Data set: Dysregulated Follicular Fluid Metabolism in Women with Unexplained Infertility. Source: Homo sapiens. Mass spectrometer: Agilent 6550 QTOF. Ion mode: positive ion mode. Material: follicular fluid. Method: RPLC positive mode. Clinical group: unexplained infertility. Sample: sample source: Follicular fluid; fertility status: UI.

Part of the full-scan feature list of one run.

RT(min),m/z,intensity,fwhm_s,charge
10.41,815.0237,1.0e4,25,-
10.41,614.5255,1.0e4,20,-
10.41,770.9967,9.5e3,34,-
10.41,647.0762,9.4e3,13,3
10.41,686.4486,7.9e3,17,-
10.41,595.4875,7.7e3,13,-
10.46,782.5068,2.6e4,17,2
10.46,760.4932,2.6e4,20,2
10.46,596.5137,2.2e4,20,1
10.46,368.4187,2.0e4,20,-
10.46,596.3752,2.0e4,23,1
10.46,385.3401,1.9e4,20,-
10.46,816.0031,1.8e4,20,2
10.46,592.3874,1.7e4,89,3
10.46,492.3967,1.6e4,14,-
10.46,559.4631,1.5e4,26,-
10.46,838.0166,1.4e4,17,2
10.46,533.4473,1.2e4,14,-
10.46,752.4890,1.1e4,16,1
10.46,563.0348,1.0e4,17,3
10.46,641.7436,1.0e4,17,3
10.46,647.5016,1.0e4,13,-
10.46,432.2308,1.0e4,26,-
10.46,784.9954,1.0e4,14,-
10.46,953.5991,9.6e3,17,2
10.46,762.9821,8.9e3,16,-
10.46,859.0522,7.7e3,16,-
10.52,826.5349,2.3e4,13,2
10.52,901.5744,2.1e4,38,2
10.52,884.5905,2.1e4,20,1
10.52,598.5290,1.6e4,16,-
10.52,624.5446,1.5e4,16,-
10.52,561.4786,1.3e4,20,-
10.52,818.5448,1.3e4,16,-
10.52,796.5192,1.2e4,16,2
10.52,606.4366,1.2e4,20,-
10.52,607.0604,1.2e4,29,3
10.52,860.0294,1.2e4,13,2
10.52,636.4127,1.2e4,50,3
10.52,577.7108,1.1e4,23,3
10.52,590.4339,1.1e4,17,-
10.52,538.4744,1.0e4,13,-
10.52,621.7360,9.6e3,25,3
10.52,819.5368,9.5e3,40,-
10.52,516.4192,9.5e3,13,-
10.52,829.0233,8.3e3,13,-
10.52,572.3726,7.8e3,23,-
10.58,673.5180,2.6e4,23,1
10.58,544.4491,2.2e4,19,-
10.58,871.5644,2.1e4,35,2
10.58,848.5458,1.8e4,20,2
10.58,870.5642,1.6e4,16,-
10.58,923.5884,1.4e4,35,2
10.58,682.5519,1.4e4,13,-
10.58,553.3781,1.2e4,26,-
10.58,670.4619,1.2e4,29,-
10.58,840.5497,1.1e4,25,2
10.58,945.5994,8.7e3,28,2
10.58,700.5583,8.7e3,13,-
10.58,601.3936,8.0e3,22,-
10.58,863.0614,7.5e3,33,-
10.58,409.3759,7.2e3,13,-
10.63,520.5006,2.4e4,19,-
10.63,752.5768,2.1e4,16,1
10.63,915.5897,1.3e4,33,2
10.63,556.5080,1.3e4,13,-
10.63,892.5716,1.1e4,16,2
10.63,937.6007,8.3e3,26,-
10.63,914.6004,7.7e3,26,-
10.63,645.4215,7.1e3,22,-
10.63,616.4064,6.5e3,13,-
10.63,906.6018,5.2e3,26,-
10.68,880.6222,2.6e4,19,1
10.68,678.4638,1.9e4,22,-
10.68,549.4020,9.8e3,12,-
10.68,929.6025,9.8e3,18,-
10.68,719.5577,8.9e3,18,-
10.68,711.5285,8.7e3,12,-
10.73,746.9780,1.9e4,15,-
10.73,582.5833,1.9e4,15,-
10.73,572.4796,1.7e4,15,-
10.73,908.6528,1.7e4,21,1
10.73,724.9644,1.3e4,12,-
10.73,581.4064,1.1e4,15,-
10.73,559.3914,1.1e4,12,-
10.73,228.1998,6.6e3,15,-
10.78,714.4909,2.6e4,18,2
10.78,768.9907,2.3e4,15,-
10.78,857.0432,2.3e4,15,-
10.78,824.6296,2.2e4,18,1
10.78,754.5265,2.1e4,20,1
10.78,282.2742,2.1e4,15,-
10.78,996.7046,2.0e4,18,1
10.78,952.6787,2.0e4,18,1
10.78,740.5102,1.6e4,15,1
10.78,692.4760,1.4e4,18,2
10.78,603.4160,1.1e4,12,-
10.78,590.4050,1.1e4,15,-
10.78,716.5097,9.5e3,16,-
10.78,625.4288,9.3e3,12,-
10.78,281.2899,9.3e3,12,-
10.78,736.5762,8.6e3,15,-
10.78,780.0114,8.3e3,12,-
10.78,802.0282,7.5e3,16,-
10.78,647.4415,7.2e3,24,-
10.78,757.9988,7.0e3,12,-
10.84,868.6554,2.5e4,15,1
10.84,595.5314,2.4e4,12,-
10.84,912.6829,2.3e4,15,1
10.84,879.0558,2.0e4,15,-
10.84,764.5128,2.0e4,12,1
10.84,956.7091,2.0e4,20,1
10.84,901.0692,1.5e4,15,-
10.84,871.0590,1.5e4,33,-
10.84,728.5051,1.4e4,20,2
10.84,605.0711,1.3e4,12,3
10.84,634.4288,1.3e4,13,3
10.84,600.5090,1.2e4,18,1
10.84,619.7461,1.2e4,16,3
10.84,748.5182,1.1e4,20,1
10.84,649.0965,1.0e4,13,3
10.84,915.0848,9.8e3,26,-
10.84,923.0820,9.8e3,16,-
10.84,776.5640,8.6e3,24,-
10.84,824.0396,8.1e3,12,-
10.84,595.4196,7.9e3,12,-
10.84,945.0948,7.8e3,13,-
10.84,743.5193,7.5e3,12,-
10.84,617.4328,7.5e3,12,-
10.84,846.0553,7.1e3,13,-
10.84,796.0401,7.0e3,16,-
10.84,779.5258,6.8e3,12,-
10.88,956.6308,2.4e4,20,2
10.88,964.6279,2.2e4,16,2
10.88,978.6437,1.4e4,18,2
10.88,986.6417,1.4e4,13,2
10.88,751.5317,1.2e4,18,-
10.88,717.5780,9.7e3,24,-
10.88,980.7080,9.6e3,18,1
10.88,896.6881,8.5e3,14,-
10.88,629.0880,8.3e3,13,3
10.88,936.6825,7.8e3,20,-
10.88,614.4188,7.7e3,13,-
10.88,663.7716,7.7e3,13,3
10.88,644.0983,7.2e3,14,-
10.88,852.6624,7.0e3,14,-
10.88,658.7736,6.5e3,10,-
10.88,937.0983,6.0e3,23,-
10.88,838.0530,5.8e3,14,-
10.88,892.6561,5.5e3,13,-
10.88,765.0328,5.3e3,18,-
10.88,718.5691,5.1e3,53,-
10.88,673.1137,5.1e3,14,3
10.93,904.6066,2.6e4,21,2
10.93,926.6206,1.9e4,18,2
10.93,948.6316,1.4e4,21,2
10.93,852.5818,1.3e4,21,2
10.93,831.0710,9.7e3,18,-
10.93,752.5481,9.7e3,18,-
10.93,940.7148,9.6e3,14,-
10.93,970.6473,9.6e3,24,2
10.93,829.5521,9.6e3,21,-
10.93,984.7398,8.5e3,14,-
10.93,907.5876,4.4e3,15,-
11.01,875.0963,9.6e3,24,-
11.01,874.0863,6.9e3,21,-
11.01,992.6565,6.3e3,21,2
11.01,962.6405,5.4e3,53,2
11.01,895.5992,5.0e3,18,2
11.01,917.6156,4.4e3,20,2
11.07,596.5882,8.4e3,20,1
11.07,940.6336,6.6e3,28,2
11.07,887.5980,3.4e3,29,2
11.07,931.6272,3.0e3,36,-
11.07,961.6436,2.5e3,21,-
11.07,867.0976,2.2e3,23,-
11.07,845.0857,2.0e3,21,-
11.13,742.5631,2.5e4,39,1
11.13,792.5767,1.7e4,56,1
11.13,985.1606,2.7e3,32,-
11.13,909.6190,2.4e3,32,2
11.13,983.6550,1.9e3,17,-
11.23,772.5774,2.1e4,16,1
11.23,911.1242,2.7e3,28,-
11.23,907.2458,2.4e3,16,-
11.23,889.1115,2.3e3,29,-
11.23,648.4518,1.9e3,16,-
11.28,832.5714,2.6e4,46,1
11.28,744.5779,2.6e4,38,1
11.28,791.5579,4.2e3,16,-
11.35,857.5912,8.5e3,19,2
11.35,981.2655,4.9e3,16,1
11.35,836.0827,4.5e3,22,-
11.35,980.2646,4.4e3,19,-
11.40,945.6478,1.1e4,20,2
11.40,923.6340,1.1e4,22,2
11.40,901.6217,1.1e4,22,2
11.40,871.6107,9.9e3,24,2
11.40,967.6605,9.8e3,24,2
11.40,818.5908,9.4e3,46,1
11.40,879.6064,9.2e3,22,2
11.40,858.5750,7.5e3,108,1
11.40,850.0994,6.8e3,20,-
11.40,806.0745,3.3e3,19,-
11.40,926.1124,2.1e3,29,-
11.40,859.0987,1.8e3,22,-
11.50,937.6501,1.8e4,19,2
11.50,959.6620,1.8e4,19,2
11.50,981.6760,1.7e4,19,2
11.50,820.6078,1.6e4,33,1
11.50,915.6363,1.5e4,24,2
11.50,893.6233,1.3e4,24,2
11.50,989.6742,8.8e3,24,2
11.50,720.5784,7.0e3,49,1
11.50,775.5923,5.4e3,39,-
11.50,827.5833,4.9e3,19,2
11.50,984.6590,4.0e3,44,-
11.50,820.0896,3.7e3,15,-
11.50,962.1430,3.4e3,36,-
11.50,695.4765,2.7e3,15,-
11.54,773.6369,2.0e4,33,-
11.54,951.6646,2.0e4,19,2
11.54,772.5979,1.9e4,25,-
11.54,973.6785,1.8e4,19,2
11.54,929.6522,1.7e4,16,2
11.54,995.6902,1.6e4,19,2
11.54,907.6378,1.4e4,19,2
11.54,885.6246,1.2e4,16,2
11.54,863.6165,1.2e4,22,2
11.54,899.6396,9.6e3,13,2
11.54,862.6167,8.5e3,30,-
11.54,860.5978,8.1e3,36,1
11.54,846.6133,7.1e3,26,1
11.54,878.1286,6.3e3,16,-
11.54,855.6101,4.9e3,12,-
11.54,842.1018,4.7e3,15,-
11.54,910.6185,4.0e3,36,-
11.54,888.6070,4.0e3,40,-
11.54,976.6593,3.9e3,32,-
11.54,775.6360,3.8e3,28,-
11.54,932.1311,3.2e3,36,2
11.54,953.6586,2.8e3,20,-
11.54,955.1497,2.8e3,32,-
11.54,710.4904,2.2e3,15,-
11.60,864.6345,2.6e4,25,1
11.60,824.6392,2.4e4,29,1
11.60,809.6367,1.8e4,55,-
11.60,987.6917,1.6e4,17,2
11.60,965.6786,1.5e4,23,2
11.60,943.6655,1.5e4,19,2
11.60,712.6349,1.3e4,105,1
11.60,921.6526,1.3e4,19,2
11.60,913.6517,6.8e3,13,2
11.60,891.6388,5.6e3,13,-
11.60,964.6653,5.5e3,13,2
11.60,957.1709,5.0e3,13,2
11.60,986.6822,4.9e3,13,2
11.60,979.1840,4.8e3,17,2
11.60,935.1566,4.7e3,13,2
11.60,942.6516,4.4e3,13,-
11.60,998.6730,3.5e3,26,-
11.60,802.5497,3.2e3,81,-
11.60,870.6074,3.0e3,19,-
11.67,826.6562,1.8e4,26,-
11.67,842.6482,1.7e4,29,1
11.67,874.6551,1.6e4,26,-
11.67,740.6660,1.6e4,17,1
11.67,768.6965,1.6e4,17,1
11.67,833.6381,1.4e4,68,-
11.67,627.5253,1.0e4,37,-
11.67,807.6194,9.9e3,56,-
11.67,872.6335,6.3e3,27,-
11.67,839.6802,6.1e3,33,-
11.67,831.6844,5.9e3,45,1
11.67,971.6918,5.3e3,14,1
11.67,934.6426,4.8e3,14,-
11.67,892.6546,4.4e3,20,-
11.67,949.1717,4.0e3,14,-
11.67,439.3711,3.1e3,46,-
11.67,791.5413,3.1e3,17,-
11.72,827.6865,2.6e4,33,1
11.72,367.3299,2.4e4,30,1
11.72,692.6925,1.5e4,16,1
11.72,820.7267,1.0e4,16,1
11.72,844.7259,9.4e3,12,1
11.72,716.6230,9.1e3,16,-
11.72,796.7270,8.1e3,16,-
11.72,910.8442,6.7e3,16,-
11.72,841.7000,5.4e3,39,-
11.72,868.6623,5.2e3,46,1
11.72,637.2957,4.5e3,125,-
11.72,992.6931,4.4e3,14,2
11.72,763.4836,3.7e3,128,-
11.72,467.4020,3.3e3,30,-
11.72,719.5669,2.7e3,52,-
11.78,690.6079,1.8e4,49,1
11.78,894.7414,1.3e4,16,1
11.78,822.7419,1.3e4,22,1
11.78,860.7585,9.9e3,23,1
11.78,920.7574,9.3e3,16,1
11.78,910.7718,7.0e3,26,1
11.78,884.7584,7.0e3,26,1
11.78,836.7537,6.1e3,26,-
11.78,984.6992,4.1e3,12,-
11.78,669.5479,3.1e3,29,-
11.78,714.6097,3.0e3,16,-
11.83,575.4947,2.6e4,18,1
11.83,601.5101,2.4e4,20,1
11.83,886.7739,2.2e4,23,1
11.83,877.7035,2.1e4,16,-
11.83,695.5637,1.6e4,46,1
11.83,948.7889,1.5e4,23,1
11.83,862.7732,1.4e4,26,1
11.83,854.6898,1.3e4,40,-
11.83,912.7875,1.2e4,26,1
11.83,855.7216,1.2e4,12,1
11.83,902.6918,9.7e3,33,-
11.83,599.4940,8.6e3,18,-
11.83,551.4947,8.1e3,20,-
11.83,549.4792,7.3e3,16,-
11.83,824.7560,6.3e3,28,1
11.83,243.2066,5.7e3,40,-
11.83,946.7712,5.3e3,16,-
11.83,115.0518,4.2e3,72,-
11.83,287.2682,4.2e3,26,-
11.83,830.6891,3.6e3,33,-
11.87,603.5254,2.4e4,23,1
11.87,914.8025,1.8e4,26,1
11.87,905.7425,1.4e4,22,1
11.87,864.7885,1.1e4,32,1
11.87,857.7417,7.5e3,20,1
11.87,974.8026,5.9e3,19,1
11.87,105.0679,5.9e3,50,-
11.87,147.1139,5.4e3,43,-
11.87,175.1447,4.7e3,40,-
11.87,649.5814,4.6e3,36,-
11.87,938.8026,4.2e3,22,-
11.87,215.1754,3.9e3,23,-
11.87,135.1140,3.1e3,32,-
11.93,916.8190,2.5e4,29,1
11.93,976.8178,9.6e3,22,1
11.93,908.7486,9.3e3,28,-
11.93,257.2216,4.8e3,40,-
11.93,940.8154,4.5e3,29,-
11.93,942.8307,4.4e3,27,1
11.93,149.1297,2.9e3,32,-
11.93,229.1910,2.8e3,19,-
11.93,763.9839,2.7e3,112,-
11.97,918.8325,1.6e4,29,1
11.97,907.7575,1.3e4,22,-
11.97,980.8478,1.0e4,23,1
11.97,978.8331,1.0e4,26,1
11.97,821.5244,4.6e3,120,-
11.97,944.8455,4.4e3,27,1
11.97,891.0934,3.5e3,90,-
11.97,259.2372,3.1e3,29,-
11.97,935.1196,2.9e3,54,-
11.97,990.6535,2.5e3,19,-
12.05,956.8485,2.1e4,26,1
12.05,958.8642,1.8e4,23,1
12.05,568.5586,9.7e3,90,1
12.05,982.8627,7.4e3,23,1
12.05,161.1296,7.3e3,42,-
12.05,484.4643,4.1e3,73,-
12.05,242.2797,3.9e3,115,-
12.05,203.1758,3.8e3,22,-
12.05,901.6720,3.2e3,28,-
12.05,870.6798,2.8e3,13,-
12.05,855.0654,2.6e3,16,-
12.05,502.3652,2.6e3,51,-
12.10,512.4957,2.2e4,86,1
12.10,837.6656,1.7e4,75,1
12.10,984.8794,7.4e3,20,1
12.10,986.8949,6.8e3,21,1
12.10,668.6152,5.2e3,61,-
12.10,902.5926,4.9e3,64,-
12.10,564.3577,4.5e3,109,-
12.10,956.6310,3.1e3,94,-
12.10,930.6237,3.0e3,47,-
12.10,858.0530,2.8e3,73,-
12.10,698.4556,2.7e3,61,-
12.14,846.5736,3.9e3,78,-
12.14,946.6187,3.7e3,68,-
12.14,866.0513,3.1e3,91,-
12.14,920.6011,2.8e3,72,-
12.14,909.5688,2.6e3,33,-
12.14,830.0220,2.6e3,29,-
12.14,658.4630,2.5e3,77,-
12.14,844.5376,2.3e3,30,-
12.20,119.0834,8.3e3,107,-
12.20,338.1329,8.0e3,133,-
12.20,702.4906,3.3e3,87,-
12.20,886.5955,2.9e3,83,-
12.20,880.0674,2.7e3,85,-
12.20,564.2805,2.6e3,41,-
12.26,680.6234,1.6e4,44,1
12.26,692.6227,1.1e4,188,1
12.26,704.6214,8.8e3,291,1
12.26,893.6097,8.2e3,66,1
12.26,352.1484,8.0e3,118,1
